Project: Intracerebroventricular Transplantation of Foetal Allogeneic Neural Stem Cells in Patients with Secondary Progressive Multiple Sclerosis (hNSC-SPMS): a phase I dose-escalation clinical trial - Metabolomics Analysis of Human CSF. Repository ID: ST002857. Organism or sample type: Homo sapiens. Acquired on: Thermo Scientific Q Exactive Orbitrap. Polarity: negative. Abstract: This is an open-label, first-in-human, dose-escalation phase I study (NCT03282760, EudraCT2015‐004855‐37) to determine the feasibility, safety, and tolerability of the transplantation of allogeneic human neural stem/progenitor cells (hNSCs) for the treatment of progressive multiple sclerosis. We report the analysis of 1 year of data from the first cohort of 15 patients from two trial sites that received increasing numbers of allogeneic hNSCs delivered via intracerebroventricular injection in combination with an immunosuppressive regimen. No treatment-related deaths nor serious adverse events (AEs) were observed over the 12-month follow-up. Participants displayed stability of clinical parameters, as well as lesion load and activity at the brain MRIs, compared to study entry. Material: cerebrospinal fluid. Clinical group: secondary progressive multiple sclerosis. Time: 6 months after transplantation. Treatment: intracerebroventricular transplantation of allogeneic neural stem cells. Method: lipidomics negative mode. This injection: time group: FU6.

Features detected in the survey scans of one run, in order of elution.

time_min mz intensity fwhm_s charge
2.59 150.0080 1.2e6 9 -
2.59 745.3879 2.3e5 3 1
2.59 158.9754 2.2e5 3 -
2.59 135.0470 1.8e5 4 -
2.59 343.0528 1.8e5 13 -
2.59 167.0438 1.4e5 6 -
2.59 301.0411 1.3e5 17 -
2.59 450.0613 1.2e5 5 -
2.61 151.0053 8.6e5 8 1
2.61 645.1305 5.7e5 4 1
2.61 655.1594 3.3e5 4 1
2.61 672.1486 2.3e5 4 -
2.62 447.0643 1.4e6 20 1
2.63 387.0976 7.1e5 6 1
2.63 241.2169 2.4e5 18 -
2.63 417.3229 1.6e5 2 -
2.63 909.1885 1.4e5 4 -
2.63 475.1312 1.2e5 9 -
2.66 507.0859 5.1e5 6 1
2.66 135.0471 1.9e5 4 -
2.66 158.9744 2.7e5 11 -
2.67 141.0157 1.7e5 10 -
2.68 602.0894 5.3e5 5 -
2.68 595.1561 1.7e5 5 -
2.68 893.1573 1.4e5 5 1
2.69 449.0437 6.9e6 6 1
2.69 575.0700 7.9e5 4 1
2.69 623.1257 2.0e5 7 -
2.69 1002.2164 1.6e5 4 1
2.69 999.2578 1.5e5 11 -
2.69 531.0470 1.4e5 4 -
2.69 453.0367 1.3e5 10 -
2.69 655.1237 1.3e5 6 -
2.69 333.1383 1.2e5 5 -
2.71 509.0644 5.6e5 7 1
2.71 537.1334 1.6e5 32 -
2.71 420.0515 1.4e5 5 -
2.71 396.0702 1.2e5 11 -
2.71 232.9242 1.2e5 5 -
2.73 377.0038 1.1e6 7 1
2.73 304.9645 5.1e5 7 -
2.73 347.0114 3.0e5 7 -
2.73 437.0257 1.9e5 7 -
2.73 655.4222 1.4e5 6 -
2.73 579.0686 1.3e5 17 -
2.74 223.3758 1.3e6 6 1
2.74 695.3125 1.1e6 4 1
2.74 603.0876 4.5e5 5 1
2.74 239.4452 3.7e5 5 -
2.74 676.1282 3.5e5 5 -
2.74 526.0788 3.3e5 7 -
2.74 238.6778 1.7e5 5 -
2.74 430.0175 1.5e5 6 -
2.74 313.6568 1.4e5 8 -
2.74 1078.2541 1.3e5 9 -
2.74 1226.2700 1.2e5 3 -
2.74 297.0472 1.9e7 19 -
2.74 298.0463 3.5e6 19 1
2.74 299.0439 2.6e6 18 -
2.74 311.0994 1.7e6 9 -
2.74 222.6840 6.8e5 7 -
2.74 571.1118 5.2e5 10 -
2.74 357.0139 5.2e5 20 1
2.74 395.0687 4.7e5 4 -
2.74 572.1116 3.7e5 8 -
2.74 573.1097 3.6e5 8 1
2.74 312.0988 3.1e5 7 -
2.74 719.1498 2.8e5 4 -
2.74 581.1402 2.8e5 9 1
2.74 135.0471 2.3e5 9 -
2.74 221.0486 2.1e5 8 -
2.74 242.0607 2.0e5 5 -
2.74 615.1300 1.4e5 5 -
2.74 397.0674 1.2e5 7 -
2.76 255.2329 1.1e7 10 1
2.76 314.0779 5.4e6 24 -
2.76 240.0635 1.2e6 9 -
2.76 337.2363 3.2e5 4 -
2.76 449.0613 2.3e5 10 -
2.76 141.0157 2.2e5 5 -
2.76 317.0722 2.0e5 23 -
2.76 432.0331 1.8e5 5 -
2.76 222.9357 1.7e5 5 -
2.76 371.1206 1.3e5 9 -
2.76 429.0200 1.2e5 8 -
2.78 599.0603 1.8e6 10 -
2.78 463.0604 8.7e5 5 1
2.78 717.3573 4.0e5 5 1
2.78 662.0559 3.4e5 4 1
2.78 1133.2238 2.9e5 12 -
2.78 524.1124 2.3e5 13 -
2.78 1136.2220 1.9e5 14 1
2.78 530.1367 1.7e5 15 -
2.78 639.0337 1.6e5 5 -
2.78 1063.1823 1.3e5 5 -
2.78 1000.2570 1.2e5 8 -
2.79 389.2912 2.4e6 6 1
2.79 635.0368 7.8e5 4 1
2.79 601.0578 5.2e5 11 1
2.79 509.0098 3.7e5 10 1
